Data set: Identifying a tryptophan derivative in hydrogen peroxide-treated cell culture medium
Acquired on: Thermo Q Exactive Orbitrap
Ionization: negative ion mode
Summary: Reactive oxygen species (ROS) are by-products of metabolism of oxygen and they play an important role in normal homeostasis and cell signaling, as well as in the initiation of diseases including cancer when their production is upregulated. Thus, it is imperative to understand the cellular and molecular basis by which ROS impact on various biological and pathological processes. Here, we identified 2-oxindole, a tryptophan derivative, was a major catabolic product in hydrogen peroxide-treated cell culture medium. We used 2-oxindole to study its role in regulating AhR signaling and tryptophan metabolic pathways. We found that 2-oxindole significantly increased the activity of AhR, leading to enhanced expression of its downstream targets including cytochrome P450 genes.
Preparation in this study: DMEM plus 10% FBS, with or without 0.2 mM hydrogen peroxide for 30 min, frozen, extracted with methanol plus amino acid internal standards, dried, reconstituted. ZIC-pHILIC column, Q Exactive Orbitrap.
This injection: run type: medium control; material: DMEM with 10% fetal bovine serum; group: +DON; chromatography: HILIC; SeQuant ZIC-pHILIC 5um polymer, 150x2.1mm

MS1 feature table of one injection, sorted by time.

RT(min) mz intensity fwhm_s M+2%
6.79 164.0344 8.0e5 11 -
6.82 338.0372 2.5e5 17 -
6.82 173.0948 2.2e5 16 -
6.99 90.0267 2.5e5 21 -
6.99 96.9764 1.9e5 79 -
7.01 172.9571 1.9e6 27 -
7.05 89.0233 7.4e6 21 -
7.14 154.9464 3.0e5 26 -
7.14 232.9244 2.6e5 25 -
7.25 91.0290 1.0e6 34 -
7.34 130.0862 6.5e6 18 -
7.34 137.1034 2.4e6 18 -
7.34 128.0601 2.0e5 6 -
7.42 128.0341 2.5e7 18 1
7.42 133.0509 6.9e6 18 -
7.42 302.0005 1.0e6 14 6
7.42 307.0174 2.1e5 14 -
7.42 132.0476 2.1e5 18 -
7.44 279.0598 3.1e5 14 -
7.46 150.0163 5.2e5 18 -
7.46 134.0480 2.6e5 18 -
7.48 128.0604 2.4e5 9 -
7.48 128.0083 2.3e5 4 -
7.55 213.0123 3.8e5 10 -
7.55 128.0076 1.9e5 8 -
7.68 146.9649 3.2e6 17 -
7.68 209.9484 8.7e5 11 12
7.76 131.0896 3.4e5 16 -
7.78 137.1034 2.1e6 17 -
7.78 235.9532 7.8e5 31 -
7.81 313.9310 2.5e5 28 -
7.95 146.0449 4.2e5 16 -
7.98 154.0566 2.0e6 16 -
7.98 148.0428 9.7e5 16 -
7.98 149.0460 4.0e5 24 -
7.98 328.0230 2.4e5 15 9
8.00 130.0400 3.0e5 14 -
8.00 90.0087 2.0e5 11 -
8.05 203.0820 8.0e5 18 -
8.22 121.0508 2.8e5 4 -
